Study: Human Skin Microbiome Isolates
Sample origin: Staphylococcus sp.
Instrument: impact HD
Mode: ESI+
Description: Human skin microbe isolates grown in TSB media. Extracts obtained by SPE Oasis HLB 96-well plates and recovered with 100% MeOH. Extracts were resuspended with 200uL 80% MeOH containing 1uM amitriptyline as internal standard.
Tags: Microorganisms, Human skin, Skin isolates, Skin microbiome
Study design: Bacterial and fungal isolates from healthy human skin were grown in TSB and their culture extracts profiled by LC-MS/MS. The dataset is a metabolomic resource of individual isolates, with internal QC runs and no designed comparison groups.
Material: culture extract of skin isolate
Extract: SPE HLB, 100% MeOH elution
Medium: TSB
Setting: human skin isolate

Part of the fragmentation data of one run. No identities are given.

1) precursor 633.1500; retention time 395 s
633.1498 (100), 284.9966 (4), 355.0604 (4), 225.0253 (3), 329.2300 (3), 357.0592 (3), 356.0584 (3), 223.0478 (2), 286.9977 (2), 301.0425 (2)

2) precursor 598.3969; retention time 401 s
598.3953 (100), 596.5995 (13), 311.2839 (7), 596.2708 (7), 595.3124 (7), 312.3128 (6), 328.3345 (5), 595.3669 (5), 325.1532 (4), 453.2349 (4)

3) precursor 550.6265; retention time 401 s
550.6258 (100), 298.3379 (5), 184.8675 (4), 229.1358 (4), 299.3354 (2)

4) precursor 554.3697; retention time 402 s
554.3699 (100), 551.6311 (70), 552.6331 (11), 550.6212 (9), 229.1355 (8), 551.3478 (7), 253.0858 (5), 244.1115 (4), 298.3361 (4), 181.0621 (4)

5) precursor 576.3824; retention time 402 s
576.3849 (100), 573.4489 (20), 574.4969 (10), 573.3064 (8), 574.3516 (7), 574.4541 (7)

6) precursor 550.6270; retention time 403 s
550.6261 (100), 298.3329 (7), 307.0952 (3), 547.3856 (3), 229.1358 (3), 265.1329 (2)

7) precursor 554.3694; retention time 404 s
554.3679 (100), 551.6302 (96), 552.6356 (20), 550.6305 (11), 229.1348 (11), 200.9347 (7), 552.3676 (7), 552.5836 (6), 551.3951 (5), 551.3041 (5)

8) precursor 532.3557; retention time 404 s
532.3571 (100), 495.3023 (20), 529.4151 (11), 282.2684 (9), 377.1812 (9), 361.1894 (7), 363.1715 (6), 184.8658 (6), 413.2537 (6), 473.3911 (6)

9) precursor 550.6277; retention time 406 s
550.6252 (100), 298.3344 (6), 413.2578 (5), 183.1290 (4), 229.1366 (4), 123.0121 (3), 279.1106 (3), 547.4639 (2), 217.0242 (2)

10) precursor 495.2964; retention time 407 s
495.2966 (100), 184.8678 (11), 441.2093 (9), 493.2592 (8), 493.2250 (8), 493.3172 (6)

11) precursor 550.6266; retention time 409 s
550.6259 (100), 298.3345 (6), 229.1374 (6), 211.1257 (3), 184.8677 (3), 123.0156 (3), 179.0467 (2), 377.1792 (2), 230.1465 (2), 489.3188 (2)

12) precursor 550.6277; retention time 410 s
550.6274 (100), 229.1368 (5), 298.3337 (4), 299.3414 (2), 548.3309 (2), 263.1221 (2), 547.3682 (2), 183.1271 (2), 511.2999 (2)

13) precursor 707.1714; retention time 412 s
707.1704 (100), 705.3547 (4), 299.0456 (4), 431.0757 (4), 519.2557 (3), 705.4695 (3), 495.2663 (3), 607.3898 (3), 284.9926 (3), 357.0623 (3)

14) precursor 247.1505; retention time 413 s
124.0591 (100), 148.0622 (22), 107.0309 (14), 165.0905 (9), 83.0269 (8), 189.0925 (4), 125.0603 (4), 154.0484 (3), 98.0278 (3), 120.0534 (3)

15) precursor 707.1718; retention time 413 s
707.1686 (100), 357.0571 (3), 299.0554 (3), 705.3752 (2), 359.0197 (2), 495.2670 (2), 664.4662 (2), 355.0609 (2), 225.0363 (2), 551.3301 (2)

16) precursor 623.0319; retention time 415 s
540.0033 (100), 623.0312 (78), 477.9848 (38), 558.0151 (29), 393.9629 (27), 475.9902 (26), 455.9837 (18), 413.9704 (16), 415.9662 (15), 331.9427 (15)

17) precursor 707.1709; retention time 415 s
707.1695 (100), 299.0477 (4), 357.0598 (4), 495.2598 (3), 607.3875 (3), 705.5170 (2), 300.0532 (2), 301.0476 (2), 223.0449 (2), 551.3312 (2)

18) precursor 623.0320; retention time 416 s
540.0043 (100), 623.0318 (80), 477.9847 (41), 558.0143 (35), 393.9624 (28), 475.9898 (25), 455.9820 (23), 415.9646 (17), 331.9434 (14), 413.9693 (13)

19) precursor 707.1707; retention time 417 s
707.1725 (100), 607.3929 (16), 551.3307 (10), 663.4574 (8), 705.4952 (7), 495.2667 (7), 705.3759 (5), 349.1523 (5), 496.2692 (5), 240.9482 (4)

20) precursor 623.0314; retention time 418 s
540.0037 (100), 623.0311 (80), 477.9844 (39), 558.0156 (33), 475.9885 (25), 393.9630 (23), 455.9815 (19), 413.9703 (16), 331.9426 (14), 415.9655 (14)

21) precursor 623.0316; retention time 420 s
540.0031 (100), 623.0320 (89), 477.9853 (35), 558.0153 (33), 475.9897 (26), 393.9626 (24), 455.9825 (21), 413.9692 (18), 415.9658 (15), 331.9431 (15)

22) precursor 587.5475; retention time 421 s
587.5477 (100), 519.2582 (10), 585.4907 (5), 585.4409 (4), 520.2601 (4), 558.0169 (3), 310.3025 (3), 252.8586 (2), 515.4361 (2), 185.8661 (2)

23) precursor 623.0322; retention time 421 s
540.0038 (100), 623.0314 (77), 477.9852 (41), 558.0134 (37), 475.9891 (29), 393.9637 (24), 455.9814 (23), 415.9662 (17), 413.9714 (16), 331.9425 (16)

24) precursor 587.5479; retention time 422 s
587.5471 (100), 519.2566 (4), 585.4877 (4), 558.0136 (4), 184.8664 (2), 585.4325 (2), 255.2171 (2), 181.0682 (2), 529.4560 (2), 529.4147 (2)

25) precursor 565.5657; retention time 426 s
282.2655 (100), 310.2988 (82), 299.2949 (22), 283.2680 (20), 311.2997 (19), 281.2800 (19), 309.3138 (18), 327.3249 (17), 312.3174 (8), 284.2799 (7)

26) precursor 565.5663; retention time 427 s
282.2657 (100), 310.2982 (94), 281.2816 (21), 311.3012 (20), 309.3117 (20), 283.2700 (17), 299.2915 (16), 327.3254 (16), 328.3298 (10), 184.8702 (6)

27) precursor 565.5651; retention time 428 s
310.2987 (100), 282.2662 (86), 311.3001 (20), 327.3262 (19), 283.2706 (16), 281.2793 (16), 309.3138 (14), 299.2943 (14), 284.2805 (7), 312.3085 (6)

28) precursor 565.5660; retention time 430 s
310.2993 (100), 282.2650 (90), 311.3017 (24), 283.2685 (23), 309.3139 (14), 327.3260 (14), 299.2938 (14), 281.2801 (12), 284.2784 (9), 300.2940 (5)

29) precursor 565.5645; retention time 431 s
282.2649 (100), 310.2997 (99), 311.2997 (25), 283.2676 (24), 299.2914 (20), 309.3145 (17), 281.2803 (14), 327.3300 (10), 565.5598 (7), 328.3275 (7)

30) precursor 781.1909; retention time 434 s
781.1893 (100), 116.1142 (8), 355.0603 (6), 779.5297 (5), 357.0577 (4), 299.0528 (3), 778.5536 (3), 223.0431 (3), 431.0820 (3), 437.2159 (3)
